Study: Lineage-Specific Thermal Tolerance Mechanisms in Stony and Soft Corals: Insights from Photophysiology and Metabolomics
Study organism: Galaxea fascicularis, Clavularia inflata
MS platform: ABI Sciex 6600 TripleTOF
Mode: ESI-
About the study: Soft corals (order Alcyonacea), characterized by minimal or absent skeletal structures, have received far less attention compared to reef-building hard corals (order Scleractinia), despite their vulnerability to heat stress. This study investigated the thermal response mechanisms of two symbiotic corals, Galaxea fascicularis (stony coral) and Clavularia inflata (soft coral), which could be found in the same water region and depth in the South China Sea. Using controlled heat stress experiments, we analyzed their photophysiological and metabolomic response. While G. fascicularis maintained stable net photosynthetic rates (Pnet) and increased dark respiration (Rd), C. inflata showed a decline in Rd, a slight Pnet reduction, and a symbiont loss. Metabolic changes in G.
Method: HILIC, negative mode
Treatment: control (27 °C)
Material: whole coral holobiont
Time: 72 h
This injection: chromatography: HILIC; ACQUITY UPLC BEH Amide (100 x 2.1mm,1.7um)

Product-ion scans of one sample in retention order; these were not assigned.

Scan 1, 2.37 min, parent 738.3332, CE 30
# m/z (Th)	abundance
555.2822	10000
275.2021	1304
664.4134	736
613.2276	707
488.2859	316
500.2581	213
395.2432	189
257.2224	153
688.5302	125
303.2275	124

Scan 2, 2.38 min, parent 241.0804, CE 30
# m/z (Th)	abundance
61.9889	10000
59.0125	4878

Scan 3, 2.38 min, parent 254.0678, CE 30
# m/z (Th)	abundance
59.0134	10000
180.0301	7231
96.9589	5151
61.9911	1180
139.0480	442

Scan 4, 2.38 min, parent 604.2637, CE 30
# m/z (Th)	abundance
393.1730	10000
61.9885	2759
420.1772	2102
379.1596	1665
423.2882	1407
308.2029	1201
301.1394	890
253.0838	816
447.2225	723
185.1503	698
305.2346	299
301.1497	297
253.0932	272

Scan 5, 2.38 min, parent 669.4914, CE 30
# m/z (Th)	abundance
669.4974	10000
533.1645	8296
609.1875	5986
565.2127	5215
533.2025	1205
532.1512	847
551.1761	739
534.1744	606
531.2287	605
608.1924	518
565.2719	499
537.2120	486
531.1656	363
608.1682	259

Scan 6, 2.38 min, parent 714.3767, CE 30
# m/z (Th)	abundance
714.3722	10000
651.3748	8788
687.5256	4711
61.9892	3890
651.3979	3439
369.2101	2877
401.2451	2399
687.4971	2356
511.4616	2031
640.4355	758
624.3616	748

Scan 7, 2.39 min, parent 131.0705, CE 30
# m/z (Th)	abundance
69.0340	10000

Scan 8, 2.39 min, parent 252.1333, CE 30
# m/z (Th)	abundance
94.0274	10000
61.9935	4873

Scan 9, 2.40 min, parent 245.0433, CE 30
# m/z (Th)	abundance
61.9885	10000
59.0136	305

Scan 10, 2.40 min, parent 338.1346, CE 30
# m/z (Th)	abundance
248.9790	10000
128.0694	8711
96.9585	3342
168.0313	2053
84.0805	1660
59.0157	1392

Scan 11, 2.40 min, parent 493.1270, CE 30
# m/z (Th)	abundance
61.9877	10000
463.2610	1360
430.2526	983
130.0925	721
211.0629	459
59.0141	364
255.2290	252

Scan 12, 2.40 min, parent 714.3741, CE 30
# m/z (Th)	abundance
651.3795	10000
714.3812	6797
508.3249	3411
624.3892	2405
61.9883	2111
401.2419	1927
624.3382	1718
169.0901	715
295.2194	709
651.3405	702
624.3663	687
383.9745	269

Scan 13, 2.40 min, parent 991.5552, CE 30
# m/z (Th)	abundance
931.5435	10000
655.3297	8984
673.3413	7310
931.5102	5435
275.2029	3748
379.1195	3262
397.1300	3245
699.3585	1169
681.3392	1093
675.3380	1088
415.1371	948
657.3248	596
395.8710	555
287.0782	473

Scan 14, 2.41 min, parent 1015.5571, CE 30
# m/z (Th)	abundance
699.3612	10000
955.5477	2300
397.1284	2014
301.2141	1388
681.3428	1205
653.3129	1065
955.5121	975
415.1381	573
273.1808	558
832.5895	520
832.5666	390
832.5349	325
1015.5533	287
379.1214	219

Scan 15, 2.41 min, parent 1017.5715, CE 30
# m/z (Th)	abundance
957.5571	10000
681.3419	2952
655.3281	2263
301.2147	1865
699.3566	1718
397.1307	1321
673.3376	1226
275.2001	1127
379.1191	599
700.3431	334
701.3684	189
415.1454	188
943.6102	129
855.5464	123

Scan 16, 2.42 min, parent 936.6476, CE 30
# m/z (Th)	abundance
862.6216	10000
876.6332	7144
936.6481	5605
774.5234	5562
814.5969	2610
846.6260	2225
846.6002	1367
448.3145	1026
814.5729	1006
876.5944	913
753.5497	847
397.1326	819
862.5722	819
222.0583	569

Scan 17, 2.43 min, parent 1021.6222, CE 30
# m/z (Th)	abundance
61.9887	10000
961.5972	9910
961.5634	7726
651.3523	1927
707.3671	1801
379.1220	1657
397.1342	1620
398.1355	1274
682.3341	1264
657.3369	1190
659.3563	1093
959.5891	1079
676.3600	1057
277.2152	1031

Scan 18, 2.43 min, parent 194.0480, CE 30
# m/z (Th)	abundance
96.9604	10000

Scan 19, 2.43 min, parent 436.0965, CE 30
# m/z (Th)	abundance
196.0356	10000
239.2353	5017
346.0917	3963
319.0820	2546
140.0126	1623
375.2274	1563
78.9593	669
112.0409	342
319.1058	288
61.9898	254
233.0454	246
375.2455	208
373.1017	208
280.0897	180

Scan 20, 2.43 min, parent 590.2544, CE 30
# m/z (Th)	abundance
379.1630	10000
301.1379	1772
433.1702	783
494.3660	478
223.0698	161

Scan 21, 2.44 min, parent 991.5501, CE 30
# m/z (Th)	abundance
931.5394	10000
655.3300	4664
673.3383	2125
397.1331	1814
275.1993	1556
379.1210	770
699.3616	580
629.3359	357
629.3083	327
931.6808	326
675.3479	308
988.3586	298
301.2118	257
647.3221	256

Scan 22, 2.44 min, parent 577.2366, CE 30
# m/z (Th)	abundance
462.2945	10000
550.3161	7725
466.2184	1394
490.2989	858
253.0915	822
550.2901	303
452.2204	275

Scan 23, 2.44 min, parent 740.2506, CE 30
# m/z (Th)	abundance
537.4898	10000
666.4573	7769
627.2042	7285
555.2912	6147
557.2990	5684
441.3716	1686
628.1822	1509
557.2680	1421
690.4932	1054
666.4175	1036
429.3640	831
134.0744	464
59.0131	462
158.1255	252

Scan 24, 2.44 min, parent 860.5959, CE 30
# m/z (Th)	abundance
860.5991	10000
828.5745	1094
772.5102	551
363.2484	117
413.2950	86
810.5624	81
730.4844	77
464.3170	71
464.2978	51

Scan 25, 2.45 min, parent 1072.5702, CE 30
# m/z (Th)	abundance
1012.6064	10000
61.9886	5421
709.3489	3985
1029.5251	2879
1012.5621	2856
329.2347	1628
701.3491	792
114.0186	479

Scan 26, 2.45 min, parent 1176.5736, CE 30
# m/z (Th)	abundance
993.5250	10000
218.0241	2039
993.5903	800
168.0307	658
220.0191	318
992.5034	246
1176.5586	201
992.5454	184
933.5688	179
218.0536	144
218.0704	130
993.8213	123

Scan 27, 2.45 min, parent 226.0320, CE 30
# m/z (Th)	abundance
130.0901	10000
107.0056	5249
108.0127	4795
80.0150	3716
106.9992	1432
66.0031	1125

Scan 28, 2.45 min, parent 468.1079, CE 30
# m/z (Th)	abundance
256.2396	10000
125.0246	6987
255.2385	3743
89.0243	3438
397.2270	2075
255.2235	1664
61.9861	1230
307.1400	912
112.0376	551
97.0325	513

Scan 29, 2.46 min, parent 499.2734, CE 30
# m/z (Th)	abundance
472.1411	10000
425.2240	8540
499.2731	6172
359.0972	4360
425.2511	4270
353.0712	3892
427.2932	3806
426.1146	3799
381.2421	3594
455.2753	2947
453.2386	2939
186.1275	2825
130.0856	2100
127.0139	2075

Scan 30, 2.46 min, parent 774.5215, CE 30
# m/z (Th)	abundance
774.5180	10000
325.2024	597
724.5157	446
649.3497	281
571.4585	264
293.1812	213
